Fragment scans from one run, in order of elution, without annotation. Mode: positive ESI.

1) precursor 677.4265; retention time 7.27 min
strong (>30%): 279.0861 297.0984 338.3448 617.4060 677.4232
medium (5-30%): 193.0839 239.0903 251.0921 261.0789 286.1877 505.2746 618.4038 674.4633 675.4551

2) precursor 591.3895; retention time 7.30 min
strong (>30%): 591.3876
medium (5-30%): 479.2592
weak (<5%): 121.0665 165.0566 167.0713 177.0870 193.0512 211.0613 213.0764 229.0689 480.2635 481.2788 531.3692 535.3228

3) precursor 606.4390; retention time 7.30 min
strong (>30%): 276.1591 322.1653
medium (5-30%): 304.1537 323.1665 388.2869 434.2888 546.4142 606.4330
weak (<5%): 175.1100 216.1386 217.1217 277.1594 305.1625 435.2947

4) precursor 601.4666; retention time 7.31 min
strong (>30%): 601.4639
medium (5-30%): 151.0885 213.0812 260.1647 261.1732 276.1605 277.1716 302.1162 322.1666 421.2518 422.2601 559.4915
weak (<5%): 296.3057 539.4560

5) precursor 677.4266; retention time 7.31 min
strong (>30%): 239.0924 279.0852 677.4254
medium (5-30%): 187.0748 205.0835 221.0815 233.0799 237.0786 257.1028 294.1278 297.0912 335.2231 338.3387 674.4658

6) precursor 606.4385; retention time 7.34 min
strong (>30%): 322.1687
medium (5-30%): 219.1344 220.1339 258.1470 276.1602 304.1537 323.1689 434.2928 546.4053
weak (<5%): 207.0673 217.1268 305.1549 425.3672 435.2875

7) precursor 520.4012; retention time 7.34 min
strong (>30%): 250.1448 520.3986
medium (5-30%): 149.0940 190.1211 191.1080 209.1164 232.1326 251.1505 278.1376 296.1492 408.2747
weak (<5%): 181.1223 237.1106 409.2816

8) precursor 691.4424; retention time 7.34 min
strong (>30%): 205.0864 251.0905 691.4401
medium (5-30%): 223.0942 233.0821 252.0959 269.1035 325.1647 519.2919 579.3120 631.4203 632.4305 688.4728 689.4880

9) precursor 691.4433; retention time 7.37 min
strong (>30%): 251.0930 269.1031 691.4444
medium (5-30%): 187.0743 205.0879 223.0970 233.0817 252.0951 325.1660 519.2934 631.4194 632.4253 688.4767 689.4890

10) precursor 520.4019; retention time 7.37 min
strong (>30%): 250.1457
medium (5-30%): 149.0988 163.1110 190.1239 191.1084 192.1115 208.1345 209.1195 232.1339 251.1510 278.1409 296.1507 408.2745 520.4007

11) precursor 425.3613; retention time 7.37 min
strong (>30%): 423.3241 425.3614
medium (5-30%): 407.2975
weak (<5%): 252.1473 314.2915 347.2626 407.4116

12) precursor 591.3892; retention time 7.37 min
strong (>30%): 479.2579 591.3889
medium (5-30%): 165.0565 193.0473 211.0613 213.0744 267.1361 335.2216 418.2317 419.2479 480.2624 481.2858 531.3682 532.3590

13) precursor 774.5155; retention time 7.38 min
strong (>30%): 334.1669 774.5128
medium (5-30%): 242.1529 260.1651 270.1547 277.1085 288.1614 306.1679 316.1519 335.1750 352.1792 602.3672 714.4906 772.5031

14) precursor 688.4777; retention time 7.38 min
strong (>30%): 205.0876 251.0928 269.1025 631.4221 688.4787
medium (5-30%): 187.0747 233.0827 308.1485 325.1636 459.2735 516.3340 519.2917 628.4568 686.4628

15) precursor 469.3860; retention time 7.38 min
strong (>30%): 469.3868
medium (5-30%): 172.1149 466.8030
weak (<5%): 197.0834 252.0360 258.0315 279.0966 281.0914 298.2409 299.1994 303.9925 450.3983 465.3719 467.3162

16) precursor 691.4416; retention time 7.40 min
strong (>30%): 233.0817 251.0925 269.1027 688.4793 689.4833 691.4421
medium (5-30%): 187.0732 205.0875 244.1348 252.0970 308.1537 325.1633 516.3271 631.4212

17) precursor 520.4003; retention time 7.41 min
strong (>30%): 191.1073 250.1439 278.1408
medium (5-30%): 149.0980 163.1107 190.1243 192.1097 225.0726 232.1349 251.1484 279.1360 296.1517 408.2742 409.2799

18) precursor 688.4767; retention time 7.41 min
strong (>30%): 251.0931 688.4782
medium (5-30%): 205.0887 233.0822 262.1443 269.1038 290.1428 308.1497 325.1691 516.3292 576.3561 628.4526 631.4115 686.4600

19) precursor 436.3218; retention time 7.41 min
strong (>30%): 436.3196
medium (5-30%): 351.2169 380.2568
weak (<5%): 95.0863 140.0782 212.0872 215.1803 381.2640 406.2703 407.2730 408.0323 420.2806 421.2904 433.3164

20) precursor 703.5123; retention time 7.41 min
strong (>30%): 591.3845 703.5076
medium (5-30%): 167.0992 274.1367 276.1650 320.1491 367.1303 462.2765 479.2596 480.2704 574.3961 592.3915 700.4619 701.4949

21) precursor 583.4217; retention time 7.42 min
strong (>30%): 207.0667 225.0768
medium (5-30%): 133.0694 151.0768 161.0604 179.0684 189.0556 197.0825 208.0672 226.0808 264.1243 281.1414
weak (<5%): 235.1266 282.1394

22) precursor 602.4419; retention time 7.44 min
strong (>30%): 225.0766 602.4434
medium (5-30%): 161.0607 179.0701 207.0644 226.0796 281.1382 433.2537 488.2969 490.3168 491.3134 493.2749 545.3818 600.4277

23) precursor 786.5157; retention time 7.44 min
strong (>30%): 346.1655 786.5157
medium (5-30%): 254.1570 272.1671 282.1505 300.1606 318.1709 319.1620 328.1525 347.1674 364.1813 554.3484 726.4944 727.5070

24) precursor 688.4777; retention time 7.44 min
strong (>30%): 233.0793 251.0905 688.4783
medium (5-30%): 189.0904 205.0865 269.1002 308.1505 516.3380 517.3394 519.2932 628.4512 631.4193 685.4424 686.4595

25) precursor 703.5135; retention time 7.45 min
strong (>30%): 320.1504 700.4786 701.4807 703.5139
medium (5-30%): 246.1490 256.1370 274.1456 292.1555 302.1424 321.1532 416.2030 528.3315 640.4545 641.4572

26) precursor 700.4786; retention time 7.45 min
strong (>30%): 320.1490 700.4779
medium (5-30%): 228.1380 246.1477 256.1348 274.1441 302.1413 321.1533 416.2043 528.3306 529.3342 588.3541 640.4525 641.4591

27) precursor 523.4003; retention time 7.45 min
strong (>30%): 520.3678
medium (5-30%): 130.1591 180.0999 184.0536 191.1032 250.1375 251.1492 255.1315 296.0979 407.2469 408.2406 409.2506 461.3464 521.3720

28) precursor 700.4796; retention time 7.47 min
strong (>30%): 320.1509 700.4791
medium (5-30%): 228.1397 246.1489 256.1340 274.1469 416.2064 528.3287 529.3331 588.3529 589.3566 640.4524 641.4586
weak (<5%): 302.1376

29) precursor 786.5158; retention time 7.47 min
strong (>30%): 288.1953 300.1577 346.1663 786.5131
medium (5-30%): 254.1523 256.1715 272.1672 282.1514 286.1815 318.1748 323.1644 328.1581 364.1780 726.4923

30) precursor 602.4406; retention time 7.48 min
strong (>30%): 177.0883 193.1216 207.0655 225.0768 545.3793 600.4269 602.4367
medium (5-30%): 264.1124 281.1450 337.2390 362.1964 488.3033 490.3231 493.2777

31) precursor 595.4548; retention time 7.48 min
strong (>30%): 595.4590
medium (5-30%): 204.1389 313.1984 406.1834 593.4396
weak (<5%): 147.1125 174.1344 175.1283 239.2401 256.1613 260.1657 264.1328 276.1258 518.3100

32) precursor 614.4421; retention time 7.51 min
strong (>30%): 614.4425
medium (5-30%): 390.1894 502.3165 503.3264
weak (<5%): 169.0502 266.7776 334.1227 372.1866 374.1586 391.1965 409.1552 428.2510 504.3187 577.3297

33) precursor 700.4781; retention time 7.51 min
strong (>30%): 700.4839
medium (5-30%): 228.1353 229.1324 253.0735 256.1389 274.1429 302.1563 320.1498 375.1868 488.2961 519.3723 528.3342 640.4789 641.4638

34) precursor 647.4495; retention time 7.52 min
strong (>30%): 647.4517
medium (5-30%): 346.2828 423.2012 424.2086 535.3243 645.4962
weak (<5%): 161.0584 217.1399 384.1996 448.3576 471.1113 536.3202 537.3004 644.4227

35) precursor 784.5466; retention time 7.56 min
strong (>30%): 122.0988
medium (5-30%): 123.0956 124.0949 365.1761 495.2729 507.0374 607.3871
weak (<5%): 173.0686 316.1717 384.1877 608.4052 664.4961 675.4178 781.5459

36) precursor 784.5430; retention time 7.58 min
strong (>30%): 122.0985
medium (5-30%): 123.0987 124.0901 520.3524 551.3295 607.3856 663.4412
weak (<5%): 121.0805 177.0984 368.0653 439.2175 558.2253 608.3997 609.1546

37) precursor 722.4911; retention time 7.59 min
strong (>30%): 439.2039 495.2647 551.3211 607.3888 608.3868 685.4315
medium (5-30%): 383.1320 440.2016 496.2609 552.3268 605.5574 663.4488 664.4462 719.4586

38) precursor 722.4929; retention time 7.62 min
strong (>30%): 685.4339
medium (5-30%): 383.1400 439.1925 440.1949 441.1888 495.2657 496.2662 551.3271 552.3264 607.3832 608.3884 663.4598 686.4318 719.4600

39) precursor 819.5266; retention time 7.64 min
strong (>30%): 259.0964 305.1062 323.1085 816.5562 819.5236
medium (5-30%): 219.0993 265.1115 277.1097 287.0855 300.1595 362.1686 647.3788 759.5035 817.5592

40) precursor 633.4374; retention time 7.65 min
strong (>30%): 521.3117 633.4344
medium (5-30%): 69.9781 151.1444 171.0611 185.1624 280.1626 320.0355 367.3824 409.1881 452.1567 487.3372 522.3237 631.4435

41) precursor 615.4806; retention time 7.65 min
strong (>30%): 177.0892 193.1195 337.2401
medium (5-30%): 156.9109 178.0949 179.1008 194.1206 237.1446 249.1402 309.2058 310.2183 338.2428 469.3513
weak (<5%): 353.2628

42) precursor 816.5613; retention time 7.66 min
strong (>30%): 150.1265 277.1041 293.1745 305.1144 323.1132 816.5678
medium (5-30%): 259.0961 283.1149 333.1669 362.1621 756.5405 759.5037 813.5742 814.5608

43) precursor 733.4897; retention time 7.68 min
strong (>30%): 733.4867
medium (5-30%): 207.1021 217.0896 233.0794 235.0976 261.0750 279.0860 280.0884 297.0997 449.2165 561.3344 621.3580 673.4706 730.5267

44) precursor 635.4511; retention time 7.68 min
strong (>30%): 633.4375 635.4542
medium (5-30%): 521.3081 523.3184
weak (<5%): 121.0512 291.1168 353.2323 409.1816 411.2065 413.1977 466.2368 522.3118 524.3232 556.2543

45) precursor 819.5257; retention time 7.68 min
strong (>30%): 259.0977 287.0917 290.1714 305.1017 323.1123 760.5043 816.5560 819.5246
medium (5-30%): 213.0908 277.1124 295.1157 306.1092 532.2839 817.5544

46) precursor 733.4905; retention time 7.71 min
strong (>30%): 279.0837 733.4828
medium (5-30%): 189.0895 207.0997 233.0790 235.0938 297.0970 353.1534 449.2096 561.3383 673.4639 674.4639 730.5189 731.5182

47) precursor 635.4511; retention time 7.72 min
strong (>30%): 633.4426 635.4475
medium (5-30%): 295.1855 337.1191 353.2280 354.1224 403.2402 409.1754 521.3013 522.3071 523.3287 525.2898
weak (<5%): 310.1661 354.2350

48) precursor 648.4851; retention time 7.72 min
strong (>30%): 190.1220 240.1364 245.1153 286.1425 304.1519 322.1658 350.1521 378.2238 406.2244
medium (5-30%): 188.1009 276.1630 287.1405 434.2898 462.2827

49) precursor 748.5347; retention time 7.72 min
strong (>30%): 200.0927 688.5167 748.5244
medium (5-30%): 211.0634 228.0840 294.2090 340.2086 341.2041 423.1980 442.2857 464.2577 506.3324 636.3996 709.3745

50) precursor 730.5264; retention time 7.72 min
strong (>30%): 233.0793 261.0738 279.0841 297.0951 353.1585 673.4554
medium (5-30%): 187.0719 207.0953 235.0925 449.2044 561.3342 618.3876 686.4315 728.4988

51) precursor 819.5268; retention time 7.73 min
strong (>30%): 259.0957 305.1043 323.1113 379.1726 819.5231
medium (5-30%): 221.0795 231.0955 241.0846 245.0696 283.1158 287.0910 293.1642 320.1495 816.5615

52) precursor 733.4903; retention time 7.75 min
strong (>30%): 233.0808 279.0889 297.0965 733.4864
medium (5-30%): 187.0748 205.0879 235.0953 239.0887 251.0918 261.0760 280.0900 353.1618 561.3423 673.4627

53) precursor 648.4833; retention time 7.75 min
strong (>30%): 190.1231 229.0672 245.1170 286.1413 304.1529 322.1652 350.1616 378.2278 434.2932 535.3246
medium (5-30%): 193.0505 226.1212 276.1660 462.2781

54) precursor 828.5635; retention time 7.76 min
strong (>30%): 334.1663 828.5592
medium (5-30%): 288.1593 295.1219 306.1758 328.1550 335.1725 374.1571 392.1706 656.4100 658.4305 659.4276 716.4497 768.5439

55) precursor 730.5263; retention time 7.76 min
strong (>30%): 233.0814 279.0857 294.1341 297.0971 730.5200
medium (5-30%): 205.0873 207.1000 215.0728 251.0916 280.0886 353.1592 391.2846 477.3203 686.4321

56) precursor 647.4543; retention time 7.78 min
strong (>30%): 647.4543
medium (5-30%): 286.1469 304.1576 423.1962 535.3250 536.3330
weak (<5%): 190.1228 211.0619 229.0720 322.1714 350.1570 378.2268 434.2881 490.3505

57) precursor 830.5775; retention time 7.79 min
strong (>30%): 288.1615 295.1202 828.5655 830.5826
medium (5-30%): 242.1529 277.1101 300.1708 306.1675 316.1606 328.1594 334.1627 352.1805 768.5461 770.5482

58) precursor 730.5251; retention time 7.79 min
strong (>30%): 233.0750 251.0977 279.0869 294.1403 297.0980 391.2831 728.5150 730.5216
medium (5-30%): 237.0812 261.0753 266.1320 353.1604 392.2858 673.4585

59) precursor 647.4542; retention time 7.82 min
strong (>30%): 647.4522
medium (5-30%): 213.0762 423.1988 535.3260
weak (<5%): 167.0695 286.1488 304.1528 322.1662 406.2164 424.1955 425.2198 479.2601 536.3301 537.3394

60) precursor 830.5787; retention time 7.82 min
strong (>30%): 830.5743
medium (5-30%): 249.1093 270.1480 282.1497 288.1568 295.1232 306.1735 316.1546 334.1659 486.2789 487.2816 658.4339 770.5553 828.5574

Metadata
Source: Pseudomonas aeruginosa
Mass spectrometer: microTOF LC
Extract: ethyl acetate/methanol
Strain: PA14
Genotype: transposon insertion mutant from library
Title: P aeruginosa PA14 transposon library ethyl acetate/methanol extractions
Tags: proteomics
